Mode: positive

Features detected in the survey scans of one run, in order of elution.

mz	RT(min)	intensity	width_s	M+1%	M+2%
137.974	18.27	5.9e0	6	-	-
159.969	18.28	5.5e1	7	-	-
151.956	18.28	1.8e1	3	-	-
129.043	18.28	9.0e0	7	-	-
223.992	18.29	8.1e0	3	-	-
100.506	18.30	1.1e1	4	-	-
184.976	18.31	2.1e1	6	-	-
131.926	18.32	1.1e1	8	-	-
156.973	18.32	2.7e1	5	-	-
114.971	18.32	2.0e1	3	-	-
193.924	18.33	8.3e1	8	-	-
142.963	18.33	5.8e1	4	-	-
171.998	18.33	2.1e1	7	-	-
285.907	18.33	7.1e0	4	-	-
496.753	18.33	3.0e0	5	-	-
102.014	18.34	9.1e0	5	-	-
310.853	18.35	3.8e1	5	-	-
234.952	18.36	6.4e1	4	-	-
210.921	18.36	2.9e1	3	-	-
211.918	18.36	1.0e1	4	-	-
181.005	18.36	4.1e0	4	-	-
451.784	18.37	6.1e0	4	-	-
366.844	18.37	4.1e0	4	-	-
332.854	18.37	4.1e0	3	-	-
137.984	18.37	3.0e0	5	-	-
143.959	18.38	5.4e1	9	-	-
158.008	18.38	1.8e1	4	-	-
415.755	18.38	1.0e1	3	-	-
176.972	18.38	7.1e0	5	-	-
365.826	18.38	5.1e0	6	-	-
146.940	18.40	1.3e1	5	-	-
126.979	18.44	7.1e0	3	-	-
152.962	18.44	6.1e0	5	-	-
342.862	18.45	6.1e0	3	-	-
139.969	18.48	5.8e1	12	-	-
151.958	18.48	1.2e1	4	-	-
147.057	18.51	7.9e0	5	-	-
107.964	18.52	1.2e1	5	-	-
186.959	18.53	7.1e1	4	-	-
112.956	18.54	8.1e0	3	-	-
107.954	18.55	2.1e1	5	-	-
169.975	18.55	6.1e0	3	-	-
146.942	18.56	2.3e1	8	-	-
342.814	18.56	5.1e0	3	-	-
102.019	18.56	5.1e0	7	-	-
159.969	18.57	3.5e1	6	-	-
111.026	18.57	2.0e1	5	-	-
184.985	18.58	2.5e1	8	-	-
221.077	18.58	3.0e0	4	-	-
114.965	18.59	1.3e1	4	-	-
140.992	18.59	1.2e1	5	-	-
111.964	18.59	6.1e0	6	-	-
385.833	18.61	1.2e1	2	-	-
157.037	18.63	7.1e0	4	-	-
116.944	18.65	6.1e0	4	-	-
163.951	18.66	1.4e1	3	-	-
102.029	18.66	8.1e0	4	-	-
339.829	18.66	8.1e0	4	-	-
187.966	18.66	7.3e0	4	-	-
201.025	18.66	6.3e0	6	-	-
129.047	18.68	1.0e1	3	-	-
171.990	18.69	1.0e1	6	-	-
143.962	18.70	5.9e1	40	-	-
241.884	18.70	1.6e1	4	-	-
334.853	18.72	9.1e0	5	-	-
540.736	18.73	3.0e0	4	-	-
186.957	18.74	5.5e1	4	-	-
117.938	18.75	3.2e1	3	-	-
111.028	18.75	2.2e1	7	-	-
129.035	18.75	1.0e1	4	-	-
100.928	18.75	5.6e0	7	-	-
290.892	18.78	9.1e0	4	-	-
298.839	18.79	3.0e0	5	-	-
124.950	18.79	3.0e0	3	-	-
258.883	18.80	2.4e1	4	-	-
147.061	18.80	5.1e0	4	-	-
100.510	18.80	4.1e0	4	-	-
118.947	18.81	6.0e1	2	-	-
183.977	18.81	9.0e0	3	-	-
142.961	18.81	3.6e1	6	-	-
113.968	18.82	6.0e1	4	-	-
145.930	18.83	2.5e1	9	-	-
474.784	18.83	4.1e0	4	-	-
111.032	18.84	2.6e1	5	-	-
130.014	18.85	6.1e0	6	-	-
111.024	18.86	2.3e1	6	-	-
119.056	18.87	5.9e0	4	-	-
107.958	18.88	2.1e1	6	-	-
491.746	18.89	3.0e0	4	-	-
118.948	18.90	6.9e1	4	-	-
151.958	18.90	1.2e1	3	-	-
100.939	18.90	1.1e1	3	-	-
129.041	18.90	1.0e1	9	-	-
126.960	18.90	3.0e0	3	-	-
652.643	18.90	2.0e0	5	-	-
184.985	18.91	2.2e1	4	-	-
149.966	18.91	1.5e1	4	-	-
304.871	18.91	8.1e0	6	-	-
115.968	18.91	4.1e0	5	-	-
182.981	18.92	3.6e1	4	-	-
